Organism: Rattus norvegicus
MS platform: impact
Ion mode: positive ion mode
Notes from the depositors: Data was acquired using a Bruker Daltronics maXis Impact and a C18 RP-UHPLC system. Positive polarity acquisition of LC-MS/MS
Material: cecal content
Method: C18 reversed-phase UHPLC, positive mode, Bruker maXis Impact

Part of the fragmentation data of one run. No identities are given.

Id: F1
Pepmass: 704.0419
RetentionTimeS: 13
#MZ|I
531.8418|0.05
601.9451|0.05
602.0236|0.30
644.0103|1.00
645.0125|0.10

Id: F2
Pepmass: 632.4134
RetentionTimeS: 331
#MZ|I
135.1218|0.06
145.1024|0.06
147.1185|0.08
159.1181|0.15
161.1312|0.08
180.1046|0.14
181.1234|0.06
193.1230|0.05
223.1434|0.05
226.1064|0.05
247.1700|0.07
318.1600|0.05
329.2496|0.11
337.2503|0.10
343.2695|0.05
355.2644|1.00
356.2668|0.16
373.2719|0.41
374.2773|0.10
411.2284|0.05
414.3005|0.10
429.2358|0.16
445.2286|0.08
447.2407|0.41
448.2464|0.16
465.2521|0.64
466.2560|0.13
467.2299|0.05
483.2676|0.07
614.3989|0.05
629.3300|0.05
629.4072|0.06
630.2900|0.06
630.3681|0.10
630.4335|0.05
632.4125|0.44

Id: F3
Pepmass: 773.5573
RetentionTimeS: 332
#MZ|I
81.0686|0.01
121.1012|0.01
135.1167|0.02
145.1025|0.01
147.1174|0.02
149.1325|0.03
159.1169|0.03
161.1338|0.09
163.1487|0.01
175.1493|0.03
193.1231|0.09
194.1258|0.01
207.1382|0.01
233.1532|0.01
247.1687|0.03
253.1971|0.02
255.2117|0.16
256.2166|0.03
273.1862|0.01
273.2198|0.01
283.2441|0.02
311.2387|0.07
312.2403|0.02
329.2485|1.00
330.2526|0.22
331.2558|0.02
337.2532|0.05
347.2594|0.10
348.2616|0.02
353.2506|0.02
355.2640|0.29
356.2663|0.08
365.1966|0.01
371.2581|0.01
373.2736|0.20
374.2780|0.06

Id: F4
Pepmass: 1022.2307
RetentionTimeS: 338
#MZ|I
145.1011|0.01
159.1174|0.02
337.2534|0.07
338.2556|0.02
343.2625|0.02
345.2791|0.01
355.2643|0.67
356.2667|0.16
357.2731|0.03
373.2741|1.00
374.2773|0.25
375.2794|0.05
391.2852|0.64
392.2883|0.17
393.2914|0.03
632.4111|0.01
632.9179|0.02
817.5834|0.05
818.5909|0.03

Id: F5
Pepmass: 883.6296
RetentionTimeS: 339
#MZ|I
173.1331|0.06
175.1484|0.07
177.1652|0.16
187.1490|0.05
189.1655|0.07
191.1432|0.05
193.1600|0.11
203.1830|0.05
205.1599|0.08
215.1799|0.07
219.1742|0.13
263.1667|0.05
331.2269|0.10
355.2636|0.45
356.2663|0.09
357.2731|0.05
373.2744|0.30
374.2820|0.08
391.2878|0.09
393.3153|0.10
411.3248|0.10
421.3105|0.12
427.3193|0.05
429.3357|0.06
437.3049|0.05
439.3208|0.60
440.3245|0.15
441.3325|0.05
455.3157|0.21
456.3189|0.06
457.3307|1.00
458.3351|0.27
459.3389|0.08
473.3268|0.38
474.3297|0.13
475.3434|0.12

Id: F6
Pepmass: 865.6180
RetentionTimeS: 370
#MZ|I
135.1170|0.03
149.1324|0.03
161.1321|0.05
175.1483|0.03
177.1641|0.12
189.1652|0.02
203.1787|0.03
221.1547|0.04
233.1559|0.03
243.2111|0.03
247.1686|0.02
275.1999|0.02
279.1619|0.02
339.2678|0.03
357.2799|1.00
358.2827|0.27
359.2868|0.03
373.2775|0.02
391.2916|0.03
409.3128|0.06
427.3221|0.10
428.3229|0.04
431.2471|0.03
437.3045|0.05
438.3086|0.03
439.3204|0.03
449.2571|0.03
455.3158|0.26
456.3198|0.07
457.3254|0.04
471.3109|0.03
472.3083|0.02
473.3268|0.24
474.3302|0.07
475.3416|0.02
823.5381|0.05

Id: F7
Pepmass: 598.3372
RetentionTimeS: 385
#MZ|I
128.0478|0.03
141.0903|0.03
146.0600|1.00
147.0630|0.11
149.1320|0.03
161.1340|0.03
162.0548|0.43
162.1142|0.07
163.0574|0.07
180.1016|0.07
189.1610|0.03
190.0513|0.59
191.0518|0.05
208.0621|0.53
209.0658|0.06
213.1614|0.04
227.1394|0.04
245.1526|0.08
337.2589|0.03
355.2639|0.67
356.2675|0.19
511.3141|0.08
527.2670|0.03
529.3194|0.16
530.3258|0.06
531.2961|0.05
531.3272|0.07
532.3405|0.03
547.3299|0.05
565.3250|0.03
573.2798|0.03
575.2938|0.04
575.3339|0.03
595.3201|0.05
596.3516|0.05

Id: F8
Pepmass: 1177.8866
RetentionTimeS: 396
#MZ|I
339.2691|0.05
340.2723|0.01
357.2798|1.00
358.2829|0.26
359.2860|0.03
375.2902|0.19
376.2935|0.05
393.3006|0.02
767.5822|0.03
768.5860|0.01
785.5935|0.15
786.5972|0.08
787.6005|0.02

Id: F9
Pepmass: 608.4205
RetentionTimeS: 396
#MZ|I
149.1328|0.02
161.1337|0.03
195.1386|0.03
203.1802|0.02
215.1790|0.02
221.1544|0.03
229.1989|0.02
243.2120|0.02
247.1693|0.04
249.1850|0.02
261.1863|0.03
263.2027|0.02
275.2023|0.04
321.2572|0.03
339.2677|0.05
357.2798|1.00
358.2835|0.24
359.2841|0.04
394.2620|0.02
402.2644|0.02
403.2720|0.02
403.7710|0.02
411.2686|0.02
412.2741|0.03
413.2351|0.03
421.2839|0.02
429.2359|0.02
431.2472|0.14
432.2506|0.03
447.2429|0.14
448.2416|0.03
449.2582|0.38
450.2626|0.10
465.2489|0.05
467.2674|0.20
468.2715|0.04

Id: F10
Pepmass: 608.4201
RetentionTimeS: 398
#MZ|I
107.0858|0.02
109.1017|0.02
135.1157|0.02
147.1165|0.03
161.1315|0.03
175.1468|0.03
181.1224|0.02
195.1369|0.03
215.1793|0.03
221.1528|0.04
229.1982|0.02
247.1710|0.04
261.1865|0.05
275.2010|0.03
321.2552|0.02
339.2675|0.05
357.2794|1.00
358.2832|0.29
359.2857|0.03
394.2604|0.03
402.2547|0.02
403.2706|0.04
411.2706|0.03
412.2723|0.04
413.2396|0.03
429.2302|0.04
431.2469|0.14
432.2507|0.03
447.2422|0.14
448.2487|0.03
449.2588|0.47
450.2609|0.11
451.2650|0.02
465.2498|0.03
467.2696|0.22
468.2719|0.08

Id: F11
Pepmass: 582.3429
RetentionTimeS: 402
#MZ|I
95.0842|0.02
109.1015|0.02
145.1020|0.02
146.0603|1.00
147.0636|0.10
147.1163|0.04
163.1458|0.02
174.0551|0.60
175.0569|0.04
175.1488|0.02
188.0704|0.02
192.0659|0.90
193.0692|0.16
199.1505|0.02
205.1017|0.03
213.1622|0.04
227.1444|0.03
241.1982|0.03
245.1523|0.07
247.1688|0.03
273.1861|0.02
321.2495|0.02
337.2510|0.03
339.2663|0.02
355.2633|0.68
356.2660|0.18
357.2763|0.04
529.2844|0.02
530.2813|0.03
557.2999|0.02
579.3171|0.02
579.3683|0.03

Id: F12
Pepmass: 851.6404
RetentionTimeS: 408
#MZ|I
149.1340|0.04
161.1347|0.03
173.1307|0.03
175.1459|0.03
177.1644|0.27
178.1658|0.04
187.1488|0.05
189.1635|0.06
191.1807|0.04
203.1798|0.07
229.1574|0.04
233.1530|0.07
247.1682|0.09
251.1661|0.03
263.1625|0.04
265.1804|0.10
339.2695|0.08
357.2795|1.00
358.2816|0.33
359.2853|0.07
375.2941|0.05
395.3305|0.07
413.3463|0.04
415.2801|0.07
423.3270|0.18
424.3260|0.06
425.3334|0.05
439.3252|0.06
441.3372|0.46
442.3393|0.14
443.3512|0.07
457.2935|0.28
458.2929|0.09
459.3440|0.15
460.3477|0.04
463.2876|0.06

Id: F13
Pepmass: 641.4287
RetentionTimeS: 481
#MZ|I
117.0685|0.06
131.0875|0.05
145.1027|0.02
159.1180|0.20
160.1194|0.02
220.0371|0.02
252.2695|0.01
312.2889|0.01
324.2928|0.02
350.3099|0.02
369.3496|0.02
392.3495|0.02
470.2556|0.02
470.4004|1.00
471.4056|0.32
472.4037|0.07
639.2798|0.03

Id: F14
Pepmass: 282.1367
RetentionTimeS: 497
#MZ|I
181.0793|0.06
193.0905|0.04
200.0882|0.11
201.0913|0.09
206.0874|0.06
207.0919|0.24
208.1004|0.16
209.1079|0.15
214.0995|0.34
215.1066|0.44
216.1154|0.14
220.0942|0.05
221.1066|0.07
222.1163|0.91
223.1199|0.35
229.1251|0.25
231.1214|0.37
233.1109|0.05
234.1139|0.05
241.1267|0.06
243.1197|0.18
252.1274|1.00

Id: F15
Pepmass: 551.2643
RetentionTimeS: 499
#MZ|I
88.0408|0.05
184.0731|0.04
369.3382|0.23
435.2210|0.04
495.2858|0.07
523.2692|0.29
524.2682|0.05
531.3030|0.09
533.2937|0.07
549.2505|0.26
551.2656|1.00

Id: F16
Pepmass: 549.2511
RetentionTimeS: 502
#MZ|I
490.2389|0.02
521.2610|0.05
522.2663|0.02
523.2710|0.03
547.3754|0.02
549.2491|1.00

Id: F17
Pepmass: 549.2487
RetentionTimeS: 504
#MZ|I
164.0055|0.02
490.2371|0.03
506.2283|0.02
521.2515|0.04
522.2585|0.02
523.2698|0.03
531.3080|0.02
549.2485|1.00

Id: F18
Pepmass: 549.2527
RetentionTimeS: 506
#MZ|I
521.2543|0.07
522.2686|0.04
524.2745|0.03
531.3020|0.03
546.3248|0.03
546.4075|0.12
546.4837|0.03
549.2510|1.00

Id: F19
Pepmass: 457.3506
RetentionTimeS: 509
#MZ|I
95.0870|0.05
107.0859|0.05
165.0912|0.27
177.0925|0.06
411.3616|0.05
457.3507|1.00

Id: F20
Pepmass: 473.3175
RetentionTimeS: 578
#MZ|I
249.0677|0.12
305.1333|0.39
361.1933|1.00
362.1982|0.23
417.2615|0.14
418.2589|0.08
471.2980|0.05
471.3341|0.12
473.3127|0.08

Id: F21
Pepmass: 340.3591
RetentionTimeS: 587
#MZ|I
88.0760|0.12
340.3582|1.00

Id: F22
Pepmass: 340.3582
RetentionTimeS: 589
#MZ|I
88.0757|0.14
340.3587|1.00

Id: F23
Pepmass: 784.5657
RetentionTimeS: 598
#MZ|I
81.0325|0.62
117.0889|0.97
175.1340|1.00
215.1469|0.64
291.2184|0.55
389.2480|0.56
447.2950|0.63
505.3380|0.64
621.4114|0.51
622.4186|0.52
782.8451|0.88

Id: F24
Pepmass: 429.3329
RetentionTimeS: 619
#MZ|I
149.1008|0.03
165.0912|0.10
177.0884|0.04
427.3058|0.18
429.3323|1.00

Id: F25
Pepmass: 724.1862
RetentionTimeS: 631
#MZ|I
117.0910|0.59
157.1064|0.45
244.1693|0.35
389.2556|0.57
409.2648|1.00
438.2778|0.39
447.2868|0.44
467.3108|0.41
468.3121|0.40
496.3290|0.41
496.8349|0.39
505.3382|0.74
622.4207|0.39
679.4655|0.89
680.4774|0.47

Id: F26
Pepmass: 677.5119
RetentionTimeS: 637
#MZ|I
128.0294|0.05
435.2821|0.12
436.2837|0.04
443.3475|0.08
590.4698|0.10
591.4829|0.06
659.5091|0.05
675.4431|0.05
675.4902|0.06
677.5080|1.00

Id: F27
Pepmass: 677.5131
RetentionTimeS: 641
#MZ|I
190.9033|0.05
348.2516|0.07
435.2839|0.11
443.3502|0.05
590.4755|0.07
591.4790|0.08
659.4962|0.05
675.4512|0.04
677.5076|1.00

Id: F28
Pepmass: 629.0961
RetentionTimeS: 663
#MZ|I
90.9771|0.08
175.1348|0.07
331.2094|0.06
356.0710|0.06
389.2553|0.06
409.2676|0.09
429.2778|0.06
438.2804|0.07
467.3065|0.06
496.8305|0.06
505.3292|0.07
545.3618|0.05
621.4256|0.07
629.0958|1.00

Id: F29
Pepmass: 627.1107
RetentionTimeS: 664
#MZ|I
90.9756|0.51
175.1332|0.39
202.1201|0.33
226.9497|0.43
233.1743|0.35
355.0733|0.80
389.2604|0.32
438.7880|0.34
447.2912|0.60
457.3728|0.44
496.3300|0.43
503.3198|0.34
561.3561|0.33
563.3710|0.56
621.4186|0.49
624.0318|1.00
624.9284|0.33

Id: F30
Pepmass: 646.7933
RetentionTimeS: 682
#MZ|I
117.0915|0.39
158.9649|0.53
175.1343|0.60
226.9527|0.80
233.1748|0.41
244.1677|0.41
322.1992|0.45
371.2415|0.50
380.2530|0.50
389.2528|0.59
409.2739|1.00
438.2896|0.63
438.7855|0.48
447.2978|0.82
448.2891|0.39
496.8300|0.38
505.3391|0.79
563.3685|0.50
583.3920|0.43
621.4187|0.58

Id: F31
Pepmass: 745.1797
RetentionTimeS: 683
#MZ|I
175.1358|0.07
313.2059|0.05
409.7667|0.06
438.2950|0.08
447.2912|0.05
467.3049|0.07
496.3326|0.05
505.3333|0.06
525.8542|0.04
563.3696|0.06
726.5019|0.05
745.1804|1.00

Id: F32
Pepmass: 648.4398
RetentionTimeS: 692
#MZ|I
389.2572|0.08
409.2655|0.07
447.2904|0.05
525.3444|0.08
621.4122|0.06
648.4463|1.00

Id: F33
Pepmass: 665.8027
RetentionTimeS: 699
#MZ|I
81.0312|0.33
87.0440|0.25
90.9743|0.26
115.0748|0.22
117.0912|0.32
157.1038|0.24
158.9638|0.84
175.1323|0.21
226.9514|1.00
233.1765|0.38
244.1706|0.20
313.1971|0.29
331.2083|0.20
351.2274|0.19
389.2533|0.27
438.2932|0.21
447.2940|0.36
467.3069|0.29
505.3296|0.23
554.3849|0.22
563.3766|0.40
621.4179|0.23
663.4353|0.56

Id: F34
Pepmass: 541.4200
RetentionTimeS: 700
#MZ|I
107.9670|0.04
273.1776|0.04
287.1973|1.00
288.1989|0.20
289.2074|0.03
299.1989|0.13
541.4187|0.24

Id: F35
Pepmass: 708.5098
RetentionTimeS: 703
#MZ|I
226.9557|0.06
287.1951|0.08
439.2065|0.06
495.2665|0.66
496.2686|0.20
551.3307|0.81
552.3324|0.24
553.3412|0.08
607.3917|0.90
608.3936|0.48
609.4088|0.05
663.3089|0.04
663.4544|1.00
664.4584|0.45
665.4609|0.12
705.4337|0.04

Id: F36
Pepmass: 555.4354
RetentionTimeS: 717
#MZ|I
90.9769|0.10
142.9382|0.13
162.9983|0.04
226.9513|0.05
270.2809|0.10
284.2977|0.08
287.1953|1.00
288.1998|0.21
313.2156|0.10
536.5403|0.08
553.3687|0.05
553.8589|0.05
555.4372|0.16

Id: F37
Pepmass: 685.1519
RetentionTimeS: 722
#MZ|I
157.1066|0.43
157.1214|0.53
158.9653|0.64
215.1451|0.42
226.9488|0.94
233.1755|0.33
243.9437|0.45
380.2506|0.88
389.2524|0.75
438.2906|0.45
438.7992|0.38
447.2939|0.78
466.3056|0.32
467.3121|0.34
496.3393|0.91
505.3398|0.59
525.3539|0.55
563.3737|0.54
621.4100|1.00
679.4695|0.85
683.4152|0.37
